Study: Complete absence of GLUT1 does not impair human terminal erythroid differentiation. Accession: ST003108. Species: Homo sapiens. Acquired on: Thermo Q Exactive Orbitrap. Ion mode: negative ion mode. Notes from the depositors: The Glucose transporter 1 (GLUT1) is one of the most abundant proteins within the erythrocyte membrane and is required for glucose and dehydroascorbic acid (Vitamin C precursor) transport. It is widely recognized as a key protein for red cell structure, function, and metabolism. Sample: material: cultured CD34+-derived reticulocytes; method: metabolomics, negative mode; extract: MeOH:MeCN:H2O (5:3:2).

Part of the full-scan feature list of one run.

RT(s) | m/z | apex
139 | 274.1446 | 3.0e4
139 | 387.2932 | 2.6e4
139 | 165.0181 | 1.2e4
139 | 301.1658 | 4.2e4
139 | 769.5021 | 3.2e4
139 | 363.1846 | 2.8e4
139 | 392.3195 | 1.8e4
139 | 509.2606 | 1.6e4
139 | 427.1818 | 1.4e4
139 | 452.2936 | 1.2e4
139 | 447.0638 | 1.2e4
139 | 535.3509 | 9.1e3
139 | 548.4246 | 8.5e3
139 | 371.0655 | 8.2e3
139 | 159.0286 | 6.8e3
139 | 187.1329 | 5.9e3
139 | 171.0651 | 5.7e3
140 | 145.0493 | 2.9e4
140 | 409.2714 | 1.1e4
140 | 653.3582 | 7.6e3
140 | 117.0178 | 7.6e3
140 | 795.5176 | 1.9e4
140 | 669.4009 | 1.7e4
140 | 744.1399 | 1.1e4
140 | 687.4112 | 9.9e3
140 | 787.6712 | 6.3e3
141 | 911.5652 | 5.1e4
141 | 239.0768 | 3.6e4
141 | 426.1869 | 3.1e4
141 | 307.2017 | 3.0e4
141 | 339.3264 | 2.1e4
141 | 347.2592 | 2.1e4
141 | 762.5079 | 2.1e4
141 | 522.3896 | 1.8e4
141 | 526.2935 | 1.5e4
141 | 405.2860 | 1.5e4
141 | 823.5480 | 1.4e4
141 | 353.2082 | 1.4e4
141 | 593.3920 | 1.1e4
141 | 653.4585 | 8.0e3
141 | 487.4189 | 8.0e3
141 | 237.1854 | 7.5e3
141 | 110.9742 | 6.0e3
141 | 408.2677 | 7.3e4
141 | 265.1806 | 2.8e4
141 | 446.2411 | 2.5e4
141 | 378.2925 | 2.3e4
141 | 365.0880 | 1.2e4
141 | 239.1284 | 1.0e4
141 | 561.4368 | 9.8e3
141 | 100.9660 | 8.4e3
141 | 241.1077 | 8.0e3
141 | 113.0592 | 7.9e3
141 | 441.2625 | 7.8e3
141 | 92.9997 | 7.1e3
141 | 159.1014 | 6.7e3
141 | 201.0759 | 6.1e3
141 | 549.3826 | 5.9e3
141 | 478.2233 | 5.2e4
141 | 235.1698 | 3.1e4
141 | 671.4487 | 1.1e4
141 | 198.0632 | 1.1e4
141 | 341.2694 | 9.8e3
141 | 852.6124 | 6.3e3
142 | 635.4789 | 6.9e4
142 | 671.4164 | 2.9e4
142 | 365.3420 | 1.4e4
142 | 369.3006 | 7.8e3
142 | 273.1341 | 6.2e3
143 | 561.1584 | 5.7e4
143 | 582.5100 | 2.2e4
143 | 672.4526 | 8.4e3
143 | 602.3334 | 3.3e4
143 | 727.4424 | 3.1e4
143 | 596.5257 | 2.4e4
143 | 572.4811 | 1.3e4
143 | 599.5004 | 9.2e3
143 | 794.5442 | 8.1e3
143 | 700.5286 | 7.4e3
143 | 150.0076 | 7.6e4
143 | 271.2277 | 4.0e4
143 | 227.0215 | 2.4e4
143 | 791.5424 | 1.5e4
143 | 409.2617 | 1.4e4
143 | 719.4873 | 1.1e4
143 | 159.9411 | 6.6e3
144 | 508.1218 | 6.8e4
144 | 243.0529 | 4.1e4
144 | 301.2170 | 3.9e4
144 | 509.1175 | 3.6e4
144 | 742.5391 | 3.1e4
144 | 74.9881 | 2.8e4
144 | 501.0865 | 2.8e4
144 | 211.0455 | 1.9e4
144 | 725.4929 | 1.7e4
144 | 821.5659 | 1.6e4
144 | 527.2531 | 1.4e4
144 | 379.2151 | 1.4e4
144 | 701.5404 | 1.1e4
144 | 789.6123 | 9.9e3
